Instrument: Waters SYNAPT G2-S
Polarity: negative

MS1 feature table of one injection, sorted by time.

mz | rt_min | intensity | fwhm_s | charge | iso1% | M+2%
313.171 | 12.40 | 1.7e2 | 28 | - | - | -
658.734 | 12.40 | 1.6e2 | 48 | - | - | -
532.794 | 12.40 | 1.6e2 | 61 | - | - | -
366.867 | 12.40 | 1.4e2 | 36 | - | - | -
763.773 | 12.40 | 1.1e2 | 36 | - | - | -
157.012 | 12.48 | 7.0e2 | 108 | - | - | -
528.849 | 12.48 | 3.4e2 | 31 | - | - | -
600.775 | 12.48 | 3.2e2 | 76 | - | - | -
490.814 | 12.48 | 2.7e2 | 153 | - | - | -
835.759 | 12.48 | 1.8e2 | 43 | - | - | -
684.737 | 12.54 | 2.6e2 | 125 | - | - | -
144.045 | 12.54 | 2.3e2 | 120 | - | - | -
444.934 | 12.54 | 2.3e2 | 48 | - | - | -
664.870 | 12.54 | 2.1e2 | 20 | - | - | -
213.015 | 12.61 | 7.8e2 | 176 | - | - | -
425.257 | 12.61 | 6.6e2 | 28 | - | - | -
470.895 | 12.61 | 5.1e2 | 31 | - | - | -
154.947 | 12.61 | 3.4e2 | 84 | - | - | -
796.707 | 12.61 | 3.0e2 | 108 | - | - | -
195.065 | 12.61 | 2.4e2 | 56 | - | - | -
386.937 | 12.61 | 2.0e2 | 28 | - | - | -
244.973 | 12.61 | 1.8e2 | 36 | - | - | -
700.718 | 12.61 | 1.6e2 | 28 | - | - | -
802.770 | 12.61 | 1.5e2 | 44 | - | - | -
321.210 | 12.67 | 1.2e3 | 40 | - | - | -
752.719 | 12.67 | 3.0e2 | 21 | - | - | -
179.055 | 12.67 | 3.0e2 | 48 | - | - | -
142.996 | 12.67 | 2.8e2 | 99 | - | - | -
313.179 | 12.67 | 2.3e2 | 23 | - | - | -
377.161 | 12.67 | 2.2e2 | 20 | - | - | -
515.130 | 12.67 | 2.1e2 | 36 | - | - | -
826.807 | 12.67 | 2.0e2 | 23 | - | - | -
181.991 | 12.67 | 1.8e2 | 44 | - | - | -
379.155 | 12.75 | 1.0e3 | 56 | - | - | -
279.163 | 12.75 | 9.5e2 | 28 | 1 | 26 | -
778.733 | 12.75 | 4.3e2 | 89 | - | - | -
165.041 | 12.75 | 4.1e2 | 88 | - | - | -
831.753 | 12.75 | 2.6e2 | 32 | - | - | -
213.036 | 12.75 | 2.5e2 | 32 | - | - | -
307.194 | 12.75 | 2.5e2 | 104 | - | - | -
